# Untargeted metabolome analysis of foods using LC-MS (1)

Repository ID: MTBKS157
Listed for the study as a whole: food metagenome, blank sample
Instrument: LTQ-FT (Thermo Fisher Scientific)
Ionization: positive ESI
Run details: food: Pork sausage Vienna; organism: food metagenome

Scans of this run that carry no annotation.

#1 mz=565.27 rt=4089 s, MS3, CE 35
low: 506.3907 547.4493 477.3073 492.3754. top: 341.3467.

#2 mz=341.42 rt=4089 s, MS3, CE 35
mid: 129.1589 247.4651 152.8982 150.7855 322.8781. high: 136.9804 109.0673 123.2427. top: 285.4368.

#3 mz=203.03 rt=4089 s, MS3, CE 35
low: 156.8008 143.9325 185.1283. mid: 114.8567. high: 143.0423 188.0026 147.0149 161.0632. top: 175.0993 171.0593 159.9217.

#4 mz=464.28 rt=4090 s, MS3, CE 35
low: 214.9875 368.0903 213.1927 297.5261 356.2491 288.0393 274.3939 243.2514 203.2116 311.2796. mid: 328.0808 229.3005 446.4397 342.1954 354.2462 302.3185 149.0903 208.1555 316.2226 382.2916. high: 321.3209. top: 339.3583.

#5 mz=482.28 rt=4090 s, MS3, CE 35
low: 351.2141 468.0945 438.5611 329.4114. mid: 339.3364. top: 464.3466.

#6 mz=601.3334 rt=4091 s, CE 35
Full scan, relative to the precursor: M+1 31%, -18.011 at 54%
low: 510.2927 538.3781 584.2189 539.1548 591.3291 581.2337 556.5031 399.1223 558.6788 428.1514 465.1118 559.2794. mid: 565.4324 564.3799 569.2802 404.1091 272.1323 267.2992 572.2930 516.3401. top: 582.3990 583.2322.

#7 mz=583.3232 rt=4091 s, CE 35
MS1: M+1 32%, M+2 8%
low: 269.2429 510.4828 567.3049 209.1854 523.3120 555.4656 460.3111. mid: 341.4059 298.2421 299.1714 566.3973 539.4296. top: 297.1793 565.2993.

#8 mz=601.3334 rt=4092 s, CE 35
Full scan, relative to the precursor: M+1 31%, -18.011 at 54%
mid: 457.2702 528.4571 585.3898 410.1971 190.9253 449.4262 175.1404 569.4018 392.3034 338.7164 497.7198 177.1440 463.2615 521.3268 559.4947 400.1398. high: 578.8137 573.4550 560.9412 584.1398 566.2735. top: 583.3950.

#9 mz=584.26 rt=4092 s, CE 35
low: 269.2208 341.3851 540.4022 567.4710. mid: 566.4235 299.2299 539.2906. high: 565.3602 298.1317. top: 297.1501.

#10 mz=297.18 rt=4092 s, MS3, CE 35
low: 255.1146 252.0850 204.0569 253.2097. mid: 209.1680 238.1736 270.2264 251.1484 279.0170. high: 237.0919. top: 269.2244.

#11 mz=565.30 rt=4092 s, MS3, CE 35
low: 537.5173 253.2185 551.2723 478.4076 536.3032 228.0225 281.2974 267.0201. mid: 547.4179 522.1796 550.2693 505.8460 507.3136 548.4423 549.3742 492.3470 443.3038 493.3157 491.3499. high: 477.2715 506.4691. top: 341.4313.

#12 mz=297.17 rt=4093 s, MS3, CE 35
low: 210.0547 255.1907 251.8754 204.0697 253.1666. mid: 238.1074 279.2201 270.2322 251.1975. high: 237.1798 209.1071. top: 269.1375.

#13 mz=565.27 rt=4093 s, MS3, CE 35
low: 535.4811 444.3148 489.8511. mid: 547.3321 537.4660 548.4069 550.4593 549.3718 478.2080 522.3939 491.3408 443.3608 492.3426 227.0738 538.6645 505.4103 507.3969 253.4162 521.5682. high: 506.4037. top: 341.3483 477.3196.

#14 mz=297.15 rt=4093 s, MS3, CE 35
low: 252.1763 210.1505 239.1218 267.0263. mid: 270.2476 251.1945 253.1749 279.1459. high: 237.1516 238.0642 209.1301. top: 269.1474.

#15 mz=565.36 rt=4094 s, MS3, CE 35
mid: 538.6655 536.5449 505.3480 492.3959 494.1511 431.1769 551.4099 522.5500 186.0200 549.4874 521.3531 301.5005. high: 550.3938 507.3072 443.1215 548.3199 537.3757 493.3819. top: 477.3868 506.3447 341.4394 478.5463.

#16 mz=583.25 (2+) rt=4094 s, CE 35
low: 269.1385 341.4698 510.2354 555.3588 209.1632 253.1119 237.1045 538.4479. mid: 566.4033 299.1979 539.4944 298.2246. high: 565.2875. top: 297.1506.

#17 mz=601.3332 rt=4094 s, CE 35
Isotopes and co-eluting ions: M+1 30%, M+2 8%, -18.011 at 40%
low: 529.8990 290.1073 522.3871 209.0739 571.7027. mid: 584.2939 565.0551 573.9716 592.5870 559.0142 491.4314 412.3012 541.9376 253.0325 567.2949 404.7418 403.2064 336.1595 540.4109 509.1407. top: 583.2878 582.4136.

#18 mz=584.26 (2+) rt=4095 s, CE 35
low: 269.1745 540.4918 567.3237 539.4993 237.0848 271.1483 300.1304. mid: 298.1373 566.3154 299.2471. high: 565.3500. top: 297.1583.

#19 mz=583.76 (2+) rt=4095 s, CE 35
low: 269.2180 540.3882 341.2725 237.0690 510.3514 209.1465 300.2029. mid: 298.1662 566.3400 299.1536 539.2916. high: 565.2977. top: 297.1562.

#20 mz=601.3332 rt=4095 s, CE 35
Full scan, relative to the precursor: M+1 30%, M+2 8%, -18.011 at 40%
mid: 431.1683 416.3441 586.5663 367.3207 425.2595 544.2488 409.3846 469.2808 407.0831 404.4186 233.0713. high: 584.3140 592.7784 565.5233 564.4084 369.1262 566.4550 400.0307 572.2447. top: 583.4100 581.4064 364.2628.

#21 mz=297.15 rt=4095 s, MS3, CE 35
low: 270.2782 253.2780 252.0956. mid: 209.0818 238.1477 251.2181 255.2532 210.1545 279.1146. high: 237.1067. top: 269.1512.

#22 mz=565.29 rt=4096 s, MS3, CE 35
mid: 550.2831 505.4207 522.3679 549.3095 443.1609 547.6370 507.4001 478.2478 371.0567 279.3349 519.4136 415.3342 491.4615 536.0783 456.2291 463.2692 548.4040. high: 492.5765 537.3811. top: 477.3376 506.3360 341.3508.

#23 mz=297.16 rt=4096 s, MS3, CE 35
low: 223.0909 210.2245 267.1071. mid: 238.1792 270.2388 251.2221 252.1098 279.1013 255.2935. high: 237.0520 209.1470. top: 269.1318.

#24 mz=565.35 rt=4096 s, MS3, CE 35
mid: 522.4182 548.4091 443.4270 549.2645 551.2545 430.1736 493.2837 520.0973 504.5549 536.4070 492.4401 537.2988 521.2960 444.4971 457.2525. high: 550.3312 341.4368 507.3895 547.1802 478.3714. top: 506.2593 477.2416.

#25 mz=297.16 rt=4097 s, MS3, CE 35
low: 267.1481 253.1665 252.2206 239.1737. mid: 238.2048 209.0511 251.2694 270.2508 210.0239 279.1747 255.2015. high: 237.2193. top: 269.1599.

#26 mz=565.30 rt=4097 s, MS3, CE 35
mid: 523.5196 443.2861 538.3586 549.4822 269.3033 493.2964 430.4885 548.6633 279.2262 432.3324. high: 478.2554 507.2243 550.2358 492.3622 521.2867 537.3743 547.3235 522.3928 463.3248. top: 341.4417 477.3769 506.4164.

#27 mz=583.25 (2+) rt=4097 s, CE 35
low: 237.1183 209.1671 540.3605 510.4308 555.4904. mid: 566.4131 299.1422 298.1701 539.3894 269.1711. high: 565.3218. top: 297.1698.

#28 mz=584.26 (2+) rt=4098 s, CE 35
low: 567.3641 540.5019 510.4987 237.1010. mid: 566.3392 299.1770 539.4122 269.2447. high: 565.3204 298.2303. top: 297.1625.

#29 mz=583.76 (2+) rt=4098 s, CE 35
low: 539.3659 510.3990 567.3368 540.3050 524.3688. mid: 298.0961 566.3253 299.1493 269.1529. high: 565.3576. top: 297.1555.

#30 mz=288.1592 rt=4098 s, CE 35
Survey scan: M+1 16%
low: 152.0437. top: 203.0353.

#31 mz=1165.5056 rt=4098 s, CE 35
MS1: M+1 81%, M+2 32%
top: 583.4159.

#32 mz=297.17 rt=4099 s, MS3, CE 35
low: 253.2483 252.1524. mid: 209.1155 251.0283 270.1785 279.1546 210.1281 255.1303. high: 237.1577 238.1704. top: 269.1575.

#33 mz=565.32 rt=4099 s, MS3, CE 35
mid: 547.3983 537.3897 507.2357 370.7285 523.6157 522.4871 430.2247 548.3961 521.7247 491.2945 504.3631 279.2517 297.2550 493.4976 457.6211. high: 506.2934 341.3754 550.4670 505.3488 443.3013 478.3029. top: 477.4232.

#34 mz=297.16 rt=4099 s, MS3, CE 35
low: 255.2400 267.0558 210.1590 253.1237 239.1531 254.2350. mid: 238.1016 270.2477 209.1580 251.1486 279.1733 252.1613. high: 237.0699. top: 269.1446.

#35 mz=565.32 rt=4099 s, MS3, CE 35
mid: 493.2501 434.0391 538.3181 442.1917 430.2375 503.4022 444.3871. high: 548.3431 537.3329 505.4017 522.4626 492.2349 443.4271 279.1630 504.3998 550.4008 547.3441. top: 506.4374 477.3945 478.4142 507.5298 549.3642.

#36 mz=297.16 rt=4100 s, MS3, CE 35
low: 255.1955 209.9699 252.0770 223.1560. mid: 209.0625 270.2410 279.2014 251.1328. high: 237.0901 238.1721. top: 269.1215.

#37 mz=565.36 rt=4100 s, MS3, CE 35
mid: 492.4686 538.5134 523.4903 443.3126 503.1622 521.4723 505.3802 429.3997 464.3084 360.0919. high: 549.3954 548.3477 507.3640 493.4205 547.4033 478.2808 522.2999 341.4933. top: 477.3145 506.4327 537.3854 550.3443.

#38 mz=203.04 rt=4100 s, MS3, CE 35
low: 172.0458 90.8567 144.0221 132.0759 184.6052 159.0529. mid: 161.0554 114.9510. high: 187.9973 159.9601 142.9776 147.0616. top: 171.0434 174.9777.

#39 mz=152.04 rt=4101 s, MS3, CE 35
high: 110.0231. top: 124.1998 116.9884.

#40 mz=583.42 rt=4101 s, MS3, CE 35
low: 566.4141 269.2670 237.2214 209.1788 279.0699 510.3549 271.0589. mid: 299.2768 539.4271 523.4579. high: 565.3849. top: 297.1411.

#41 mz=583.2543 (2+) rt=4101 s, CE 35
low: 209.0975 540.4247 567.3377 300.2522 555.5312. mid: 298.1728 566.3436 299.2029 539.4446 269.1968. high: 565.3669. top: 297.1323.

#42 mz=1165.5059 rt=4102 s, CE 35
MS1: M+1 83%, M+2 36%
top: 583.4510.

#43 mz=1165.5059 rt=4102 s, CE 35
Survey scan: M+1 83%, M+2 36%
top: 583.3208.

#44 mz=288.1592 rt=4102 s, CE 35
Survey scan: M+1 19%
low: 152.0630. top: 203.0020.

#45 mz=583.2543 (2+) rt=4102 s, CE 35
low: 270.2548 209.2261 237.1141 556.4620 253.2521 511.4484 524.2595 539.3807 541.4697 461.2927. mid: 299.2079 565.3064 567.3370 540.4194 300.1732 269.1634. high: 566.3629. top: 297.2051 298.2111.

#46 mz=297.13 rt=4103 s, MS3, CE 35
low: 252.2077 239.1350 253.2313 255.1788 223.1649. mid: 238.0529 251.2186 279.2046 210.0829. high: 237.0822 209.1094 270.2540. top: 269.1316.

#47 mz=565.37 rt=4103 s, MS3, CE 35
mid: 522.4717 549.4424 551.4562 341.2858 521.5764 457.5816 529.9022 430.4042 538.4159 536.6926 491.4359. high: 443.3399 547.4180 548.3005 478.3958 550.4694 507.5215 505.4462 492.2566 537.4324. top: 477.3369 506.3584.

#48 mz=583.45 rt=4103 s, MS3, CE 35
low: 539.4760 269.2786 523.4042. mid: 566.3926 510.3818 299.1590. high: 565.3961. top: 297.2338.

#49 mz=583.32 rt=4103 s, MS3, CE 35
low: 566.4282 510.3348 209.1686 555.4406. mid: 299.2747 539.4232 269.1728. high: 565.3436. top: 297.1573.

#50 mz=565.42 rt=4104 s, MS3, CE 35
mid: 446.4730 218.9851 520.4359 493.2256 550.1661 522.3113 488.3353 253.0744 536.1452 457.3196 548.3107 521.4725 429.1831. high: 505.4592 547.6495. top: 506.4602 477.3989.

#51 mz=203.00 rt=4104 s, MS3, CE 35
low: 144.1778 185.1436. mid: 114.9445 172.1420. high: 142.8934 188.0687 147.0701 161.1406. top: 174.9546 170.9889 160.1258.

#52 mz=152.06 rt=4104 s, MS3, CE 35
high: 95.7127. top: 121.9739 80.9262 109.1225.

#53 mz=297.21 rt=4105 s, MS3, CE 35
low: 252.1679 254.0553 252.9753 197.0452 267.1905 256.3275. mid: 251.1221 279.2582 210.0983 239.1313 280.1137 255.2386. high: 237.0490 238.1685 209.1318. top: 269.1627 270.1273.

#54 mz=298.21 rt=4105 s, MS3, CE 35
low: 209.0086 257.2433 280.0673 237.1765 254.0039 240.0915 284.0853 195.9666. mid: 271.1260 252.1612 254.9927 268.9464 256.0810. high: 238.1162 239.0547 210.1607. top: 270.1243.

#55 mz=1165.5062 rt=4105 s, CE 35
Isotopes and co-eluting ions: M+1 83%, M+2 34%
top: 583.4280.

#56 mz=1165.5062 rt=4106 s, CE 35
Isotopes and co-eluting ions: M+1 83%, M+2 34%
top: 583.3805.

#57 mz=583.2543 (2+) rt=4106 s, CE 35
low: 539.3105 511.4149 270.2608 238.0892 253.2770 237.1554 541.4132 556.4478 525.2578 523.4069. mid: 299.1710 565.4036 567.3997 540.3966 300.1534 269.2582. high: 566.3845. top: 297.1289 298.1564.

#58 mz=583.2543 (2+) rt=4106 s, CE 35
low: 270.2293 568.3980 209.2007 238.0908 269.2004 461.1998 556.4147 253.1250 510.9984 210.1804 539.4985 524.3456 271.3638. mid: 567.3270 540.3582 300.1242 565.5342 541.3768. high: 566.3251 299.1859. top: 297.2213 298.2113.

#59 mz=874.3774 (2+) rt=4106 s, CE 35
high: 1604.7748 700.7742 877.4352 1181.6321 536.6068 686.4363 857.3487 627.2049 662.5423 1730.7560 534.3115 1745.0712 859.1669. top: 856.7014 562.2988 666.9834 713.3300 838.4323 761.1790 284.0293 694.3062 513.2898.

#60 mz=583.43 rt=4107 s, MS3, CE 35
low: 566.3259 523.2116 209.1726 555.4917 524.3186 538.7419 461.2338. mid: 299.1672 539.4899 269.1741. high: 565.3611. top: 297.2341.

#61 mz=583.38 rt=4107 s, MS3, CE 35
low: 555.4672 510.4560 237.1474. mid: 299.2144 539.3745 566.4231 269.1356. high: 565.3450. top: 297.2027.

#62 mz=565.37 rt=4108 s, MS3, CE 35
low: 550.3650. mid: 413.3988 487.5029 398.2426 548.2759 536.5370 313.2639 537.2387. high: 523.6000 429.3921 505.3746 399.3147. top: 506.3379 477.1721.

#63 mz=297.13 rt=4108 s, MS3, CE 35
low: 252.0862 280.2157 211.0692 255.2710. mid: 209.2236 251.1122 210.1505 239.2109 279.1626. high: 270.2238 237.1165 238.1348. top: 269.1843.
